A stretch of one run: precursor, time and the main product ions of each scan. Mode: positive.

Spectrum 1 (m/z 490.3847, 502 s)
117.0908:35 158.9684:38 173.1518:100 174.1552:30 177.1349:46 181.0802:40 184.8933:35 214.1493:41 217.1385:35 234.9389:33 258.8299:25 268.9597:35 269.2467:45 269.9942:29 272.0724:32 273.1818:25 290.2362:30 291.2226:33 328.7497:37 335.3242:31 352.8493:23 352.9053:24 362.7422:49 365.2833:28 401.3364:34 406.7468:40 419.7955:23 443.2447:35 444.8113:35 446.8554:23 449.3831:34 480.3123:36 482.3734:45 487.3697:36 487.9579:29 488.3620:28

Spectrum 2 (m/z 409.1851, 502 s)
111.1138:19 116.0531:33 172.1125:100 172.1488:33 181.0535:3 184.8933:27 204.0879:27 221.1732:9 275.8167:28 284.8160:19 304.8114:35 310.3092:36 320.1846:26 325.1767:21 331.1799:40 361.7661:34 382.8061:25 392.1740:8

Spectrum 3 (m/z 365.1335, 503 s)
80.9451:41 82.9479:10 123.1182:22 158.9635:33 164.0791:23 184.8855:47 201.0919:21 202.8916:24 208.0749:47 226.9484:9 242.8470:29 246.0233:24 252.8725:28 255.2472:12 258.3148:27 259.1237:24 264.1010:32 264.8607:33 292.1863:28 346.0114:37 363.1582:27 365.1386:100

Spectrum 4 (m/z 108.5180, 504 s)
98.0110:18 99.5085:32 100.5100:45 106.0146:47 108.5202:100

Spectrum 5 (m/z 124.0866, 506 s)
123.0898:30 123.9670:20 124.0365:45 124.0866:100

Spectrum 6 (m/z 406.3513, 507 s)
98.0604:38 116.0535:51 131.0893:63 137.0575:72 151.0932:80 172.1166:95 177.0027:52 179.0930:100 238.9199:21 250.8963:14 251.0285:11 341.1666:33 361.3277:38 362.3374:22 363.3105:38 364.3267:47 366.2302:11 373.2097:35 381.3064:32 389.3285:48 390.3260:38 390.9665:27 397.4314:8 401.2172:46 403.2505:37 404.2211:52 404.3490:42 406.3463:34

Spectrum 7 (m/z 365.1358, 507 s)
82.9426:12 83.0894:19 133.0861:11 139.1296:16 141.1629:15 168.9480:15 184.8853:17 202.8694:18 238.2383:21 252.8745:12 275.0349:14 319.2890:15 321.3026:14 323.1261:14 334.0660:27 347.3298:13 349.1995:11 349.8127:17 363.2499:20 365.1356:100

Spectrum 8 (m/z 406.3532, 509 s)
113.1346:40 116.0542:90 133.0976:60 149.0573:80 151.0992:59 155.0826:50 172.1169:100 179.0841:83 190.9044:53 195.1299:42 200.9514:32 204.0944:57 242.8568:29 336.1220:34 344.3280:20 348.1194:49 361.3355:36 361.3844:46 362.3349:29 363.0794:23 363.3105:35 387.1787:23 389.3370:32 390.3251:32 406.3484:59

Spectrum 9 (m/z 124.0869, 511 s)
124.0400:15 124.0870:100

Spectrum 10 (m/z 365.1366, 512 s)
130.0127:4 140.0596:49 144.0614:47 158.9760:41 217.1415:32 226.9787:31 236.9145:31 252.8753:36 256.8667:46 262.8624:22 296.8744:24 298.8643:24 308.2640:37 309.8647:34 331.2596:22 347.3185:34 348.3195:24 352.2298:34 365.1316:100

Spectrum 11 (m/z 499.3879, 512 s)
89.0603:73 99.0431:64 158.9810:70 174.1395:14 177.1693:7 184.8879:54 190.9043:52 191.1351:85 206.8984:64 226.9518:48 228.2473:83 231.1487:62 250.8804:54 295.0877:63 302.8260:31 306.9670:49 349.2588:68 362.9391:62 364.8086:12 368.7795:49 378.7602:28 383.7986:100 429.8090:37 463.3730:70 465.3521:46 484.3507:58 496.4300:28 497.3606:43

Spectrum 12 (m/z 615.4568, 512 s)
112.1177:34 145.0006:45 186.8908:56 210.1162:40 221.1614:53 226.9488:51 239.1626:46 311.9186:36 316.8178:34 336.8329:37 342.8871:30 355.1496:32 362.1556:38 377.8091:34 403.2863:31 439.3652:42 482.7596:39 483.2620:44 541.4554:54 543.4464:42 545.1763:38 571.1320:30 571.7117:32 582.3700:40 582.4228:40 596.4429:40 597.5698:32 606.9444:100 607.4360:38 607.4703:34 612.4093:45 612.4634:49 612.5077:34 613.4182:33 613.4773:36 615.4582:70

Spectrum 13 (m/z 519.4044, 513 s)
81.0318:35 114.8602:17 115.1115:96 117.0931:41 132.9967:17 135.1050:17 173.1532:100 174.1562:24 175.1338:26 185.1340:34 203.1611:19 204.1569:16 231.1950:28 232.1945:19 233.1754:34 243.1872:36 249.1997:36 261.2066:23 269.7256:28 272.2011:16 281.2111:16 290.2194:16 291.2363:17 298.7361:27 302.8365:18 348.7650:20 352.2486:16 359.2524:17 369.2646:17 371.3035:16 388.2827:18 398.2324:21 463.3640:19 510.8943:36 517.4160:16 519.3984:30

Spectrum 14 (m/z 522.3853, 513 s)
81.0311:30 87.0439:24 87.9849:29 90.9765:23 101.1033:29 115.1118:100 117.0893:46 117.1102:32 132.9853:27 173.1532:86 174.1365:31 185.1286:39 190.9072:23 197.2265:33 203.1951:34 210.0817:27 210.1710:31 243.1658:27 251.1861:27 255.1302:22 269.7201:31 272.1971:30 298.7476:39 299.2415:30 306.8174:23 320.8610:22 328.2707:26 347.2816:30 372.2503:27 381.3315:45 382.3358:23 386.9949:25 410.7943:23 424.3698:27 465.3523:27

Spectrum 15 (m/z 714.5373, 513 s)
89.0566:32 99.1144:48 117.0887:37 161.0884:41 163.1310:28 204.9245:31 249.0074:35 251.8671:29 269.1229:30 283.2624:100 284.2675:71 291.0565:31 317.9229:33 337.1141:36 344.7597:24 344.7929:25 346.8928:28 376.8053:24 381.2986:26 385.1797:28 412.8678:25 414.3071:40 448.9593:25 450.9074:26 504.3678:27 512.7644:26 527.3702:34 532.1521:27 536.4714:35 545.1561:33 623.4092:31 678.6171:25 679.4822:25 711.4962:29 711.5333:40 714.5430:53

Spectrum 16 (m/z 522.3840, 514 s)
81.0329:28 115.1109:100 115.1394:27 173.1515:66 174.1553:27 207.1101:22 214.1539:58 231.1578:21 231.1919:40 233.1751:29 249.2177:21 272.1937:31 273.1655:22 274.9162:26 286.8394:23 290.2533:33 298.7304:33 315.1995:26 366.2834:24 381.3320:28 406.3221:22 409.7916:26 447.3222:31 457.2657:22 460.2632:23 460.8263:27 494.7353:28 510.9205:25 513.3903:24 520.7403:22

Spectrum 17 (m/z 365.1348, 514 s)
94.0683:47 127.1455:48 133.0816:40 158.9635:49 165.0868:14 196.8665:27 211.0711:25 216.9278:52 219.1410:25 227.9532:38 228.8786:48 257.2461:46 324.9045:30 347.3001:76 348.2640:50 348.3271:34 363.1817:35 363.3181:6 365.1324:100

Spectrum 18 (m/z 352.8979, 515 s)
140.0667:51 160.1135:32 162.9051:36 176.2154:50 186.8963:53 213.0773:70 216.9190:40 282.8268:62 310.6877:37 317.0728:28 331.2343:28 331.3031:100 331.8823:29 335.1605:36 349.9243:35 351.1674:38 351.2195:34

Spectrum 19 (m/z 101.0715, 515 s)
100.5125:57 101.0718:100

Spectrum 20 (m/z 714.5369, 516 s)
89.0584:40 90.9784:43 140.0666:35 175.1324:63 190.9043:47 256.2331:46 283.2594:37 284.2660:31 292.2275:44 297.1346:45 335.1203:46 344.7669:65 370.7787:59 396.2392:39 397.8950:51 421.8875:34 424.7669:45 428.3264:39 456.2330:47 497.3161:42 506.6783:32 508.7028:43 509.7885:46 515.3647:35 526.1887:31 532.7205:39 564.6371:35 574.6862:35 593.3735:33 644.6465:36 666.2091:39 670.9946:29 683.3997:28 693.9741:37 712.3391:30 714.5376:100

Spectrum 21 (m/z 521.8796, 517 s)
115.0746:50 115.1154:26 117.0926:37 123.1229:40 135.1073:46 173.1519:76 184.8961:27 185.1340:32 191.0225:37 214.1523:100 216.9248:34 218.9262:31 226.9518:55 242.1880:31 243.1728:36 252.8730:35 258.8203:36 299.3491:30 337.1104:33 339.7287:35 340.8472:31 381.3252:35 382.3318:37 409.2726:37 447.2969:29 463.3603:32 479.3805:29 496.6915:33 503.4038:37 511.3923:38 513.8723:27

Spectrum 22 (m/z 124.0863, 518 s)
81.0706:8 124.0875:100

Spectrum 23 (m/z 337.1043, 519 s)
100.0747:43 111.1202:27 135.0127:51 149.1327:47 163.1540:20 170.1544:42 190.9004:33 195.1773:44 196.8639:37 207.9236:29 222.9169:36 251.2336:24 252.2871:25 303.2936:26 319.2822:26 321.3030:31 321.3315:23 337.1073:100

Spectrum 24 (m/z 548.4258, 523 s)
97.1100:20 98.0742:26 99.0808:26 101.0734:21 101.0932:20 102.1073:24 113.1347:20 115.1111:88 117.0904:44 159.1015:22 173.1558:100 175.1269:22 175.1413:24 199.0960:24 227.1288:28 241.1947:27 242.1821:26 252.1810:24 269.7153:26 272.7060:27 290.7313:23 291.1517:25 298.7375:22 299.7382:42 301.2027:27 301.7239:25 318.8667:23 327.7921:24 338.2614:28 347.2782:32 349.2518:25 413.2783:29 423.3333:36 523.3888:22 537.0107:26 540.4091:23

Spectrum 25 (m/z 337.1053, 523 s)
136.0727:100 180.8692:88 184.8801:77 188.9758:91 301.2234:44

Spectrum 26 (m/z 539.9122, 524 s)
90.9765:27 99.0807:30 101.0973:41 115.1116:61 117.0906:33 173.1518:100 174.1421:32 184.8846:19 185.1340:28 191.1682:39 216.9395:18 230.8859:18 234.1779:25 238.8984:24 249.1862:18 249.2082:28 251.1923:20 255.2636:34 264.8483:22 282.2721:27 289.9045:28 308.2397:33 329.2474:22 356.7924:30 372.3499:22 373.8552:20 379.8521:23 399.8446:18 404.9208:33 415.0478:29 429.2817:23 463.3689:19 472.7617:20 493.4141:19 510.7587:23 520.5043:23

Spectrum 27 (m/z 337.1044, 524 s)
135.0010:23 135.1158:40 174.0162:29 198.1908:37 258.8619:31 335.2005:25 337.1022:100

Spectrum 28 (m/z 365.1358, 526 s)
80.9470:37 90.9822:35 156.9871:30 159.9676:26 177.1084:39 184.8916:51 215.9947:4 225.1048:44 226.8529:27 251.1229:33 252.8743:28 296.8695:33 320.8686:36 348.3158:25 349.1102:27 365.1342:100

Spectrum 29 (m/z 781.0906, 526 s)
99.0814:45 115.0796:30 115.1106:67 116.1098:31 117.0917:100 167.1055:25 173.1179:27 173.1530:45 174.1557:30 210.9931:32 228.8905:31 238.9260:27 272.8632:36 273.1753:46 298.7387:33 310.8242:29 312.3014:27 365.3062:31 393.2100:25 402.7435:36 405.3220:31 409.0272:35 424.9145:26 451.9208:27 473.3625:28 497.7641:26 505.0911:32 506.6784:26 507.2110:31 510.7091:28 541.3999:29 549.4548:26 630.4470:29 719.0613:27 778.5775:35 781.0961:51

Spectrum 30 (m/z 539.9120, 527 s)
98.1076:42 99.0392:39 115.1124:100 117.0900:38 127.1030:38 134.1133:48 158.9585:52 166.1254:57 173.1548:42 175.1366:62 185.1341:70 190.9045:45 206.9157:36 210.1394:50 216.9191:50 231.2002:43 233.1813:48 255.2224:36 261.7068:53 300.8266:57 301.1411:45 302.8228:32 327.8243:45 334.8318:62 352.8028:37 365.3064:65 403.8057:46 404.9210:33 441.3637:34 458.7421:48 468.9745:41 470.8016:32 523.4158:41 537.3882:38 537.4205:41 538.2919:56

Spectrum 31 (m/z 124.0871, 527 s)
107.1167:21 124.0870:100

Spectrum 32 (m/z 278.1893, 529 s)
90.9728:36 91.0525:47 149.1012:35 205.1040:37 230.8559:29 233.0721:64 261.8935:41 278.1859:100

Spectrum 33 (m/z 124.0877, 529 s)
82.0724:10 124.0857:100

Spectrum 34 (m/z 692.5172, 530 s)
184.8882:46 213.1820:24 226.9491:35 243.1763:41 253.2163:35 266.2838:24 283.2649:100 284.8064:43 291.1620:28 293.7456:36 302.8680:28 339.3006:23 365.1016:34 368.8106:23 377.2264:37 383.8147:28 393.2895:41 398.7447:26 418.8680:25 437.3306:35 439.3075:32 471.3499:36 491.3811:36 495.8773:38 556.2940:26 563.3803:25 582.6012:25 622.0655:28 629.7842:25 636.7578:26 672.7735:25 689.5301:33 690.4554:30 690.4965:30 691.0040:37 692.5150:30

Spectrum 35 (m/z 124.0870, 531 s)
123.0899:23 124.0379:15 124.0873:100 124.1420:2

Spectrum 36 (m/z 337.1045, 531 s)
151.1031:35 164.9388:30 201.7846:25 219.8745:38 319.2869:39 337.1049:100

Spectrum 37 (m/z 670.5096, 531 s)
107.9661:33 115.0798:31 117.1167:32 119.0197:33 133.0816:24 145.0941:40 151.0004:27 158.9736:30 213.2283:36 240.1908:23 255.2314:34 256.2383:30 282.2456:30 283.2618:54 284.2711:23 297.8207:30 328.8330:25 333.1911:30 340.1542:24 362.7805:30 404.7571:24 419.2666:26 423.3633:25 432.8439:32 435.0386:29 468.7939:32 471.3022:41 489.1229:24 500.9586:26 502.8380:32 557.1005:23 576.7856:30 639.4943:27 662.0347:32 662.4951:28 670.5085:100

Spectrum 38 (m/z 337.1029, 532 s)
107.0797:34 144.9480:4 178.9360:40 208.9049:35 228.8987:43 258.8652:25 267.0886:21 283.0242:11 291.2702:48 297.8858:33 300.8852:31 319.2784:35 335.2552:25 335.3535:4 337.1047:100

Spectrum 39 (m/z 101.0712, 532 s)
101.0710:100

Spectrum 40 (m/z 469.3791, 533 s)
109.0677:47 132.9922:40 161.0128:22 177.1085:50 194.9939:41 219.9068:29 221.1378:42 224.9260:35 250.2607:42 250.8397:29 253.2603:35 270.2419:31 271.2403:40 272.2431:36 284.8142:55 303.8545:33 310.1624:35 323.6516:5 353.8024:36 354.7940:42 393.8412:28 395.7727:17 400.8242:30 403.2146:17 420.7779:24 424.3208:39 435.0923:33 435.5029:35 450.4143:34 450.7090:10 451.3592:32 467.3251:29 469.3803:100

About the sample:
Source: Homo sapiens
Mass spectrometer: maXis
Treatment: personal products resumed
Method: C18 positive ESI, maXis Q-TOF
Clinical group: healthy
Material: skin swab, Armpit
Time: week 9
Title: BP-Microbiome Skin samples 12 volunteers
